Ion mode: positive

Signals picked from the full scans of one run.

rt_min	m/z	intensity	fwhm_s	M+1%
18.43	332.880	7.1e0	5	-
18.43	302.874	3.0e0	5	-
18.43	258.888	4.0e1	6	-
18.44	301.881	7.6e0	3	-
18.45	107.951	9.3e0	10	-
18.45	100.516	8.4e0	5	-
18.45	105.954	7.0e0	4	-
18.46	142.967	5.4e1	11	-
18.46	156.963	1.9e1	5	-
18.46	114.965	1.3e1	5	-
18.46	112.965	8.4e0	3	-
18.47	124.966	5.1e0	4	-
18.48	310.839	2.4e1	3	-
18.48	142.963	5.3e1	5	-
18.49	119.064	5.1e0	3	-
18.50	112.956	1.1e1	3	-
18.50	406.814	4.1e0	5	-
18.50	265.883	4.1e0	4	-
18.51	193.928	6.4e1	6	-
18.51	110.014	1.0e1	5	-
18.52	186.961	8.3e1	4	-
18.54	154.985	3.2e1	6	-
18.54	276.924	6.5e0	2	-
18.55	160.972	8.1e0	5	-
18.56	414.733	1.3e1	5	-
18.57	145.923	1.3e1	5	-
18.58	139.969	4.6e1	12	-
18.58	100.929	7.1e0	2	-
18.58	201.018	6.5e0	2	-
18.59	142.960	4.0e1	3	-
18.59	102.016	1.0e1	6	-
18.60	144.985	1.0e1	5	-
18.61	139.025	2.2e1	4	-
18.63	143.961	6.3e1	10	-
18.63	145.954	3.9e1	5	-
18.63	140.983	1.6e1	5	-
18.64	141.004	1.5e1	6	-
18.64	115.968	6.1e0	3	-
18.64	165.448	5.8e0	3	-
18.64	258.888	3.3e1	4	-
18.65	101.963	5.1e0	3	-
18.66	130.966	6.7e1	5	-
18.66	111.029	2.5e1	7	-
18.69	145.929	1.7e1	4	-
18.69	140.965	1.3e1	5	-
18.69	111.973	9.4e0	4	-
18.70	117.938	2.6e1	3	-
18.71	135.948	3.5e1	13	-
18.71	186.000	4.3e0	3	-
18.72	101.979	4.1e0	7	-
18.73	142.968	4.6e1	5	-
18.73	153.950	8.1e0	4	-
18.74	147.051	7.1e0	4	-
18.75	107.949	1.5e1	7	-
18.77	195.924	9.1e0	5	-
18.77	353.825	3.0e0	5	-
18.78	118.947	7.4e1	21	-
18.78	108.961	3.0e0	5	-
18.79	511.726	3.0e0	3	-
18.79	400.703	2.0e0	5	-
18.80	130.015	6.1e0	5	-
18.81	186.963	5.2e1	3	-
18.81	170.898	5.1e0	3	-
18.81	140.963	9.5e0	6	-
18.81	165.058	6.1e0	6	-
18.82	145.924	2.2e1	7	-
18.82	211.923	6.9e0	5	-
18.83	524.746	3.0e0	5	-
18.83	271.876	2.0e0	4	-
18.83	526.771	2.0e0	5	-
18.84	143.960	4.8e1	2	-
18.84	183.093	2.1e0	4	-
18.85	111.044	1.1e1	6	-
18.85	157.995	9.1e0	4	-
18.86	112.955	1.1e1	3	-
18.87	117.931	1.4e1	4	-
18.88	113.966	5.4e1	8	-
18.88	339.838	8.1e0	3	-
18.88	147.946	5.1e0	5	-
18.89	129.038	8.4e0	5	-
18.89	525.722	2.0e0	5	-
18.91	186.962	6.4e1	4	-
18.91	338.829	1.5e1	4	-
18.92	223.055	6.1e0	5	-
18.92	324.855	3.0e0	6	-
18.92	142.625	5.0e0	3	-
18.93	460.743	3.0e0	2	-
18.94	179.983	3.0e0	4	-
18.95	102.014	7.1e0	4	-
18.95	179.071	4.6e0	4	-
18.97	118.948	6.2e1	3	-
18.97	139.968	3.5e1	4	-
18.97	111.977	5.1e0	9	-
18.97	101.958	2.0e0	7	-
18.97	163.947	2.5e1	7	-
18.97	119.057	9.8e0	4	-
18.98	137.078	4.1e0	4	-
19.01	145.944	4.2e1	8	-
19.01	139.024	1.7e1	5	-
19.02	111.028	2.1e1	5	-
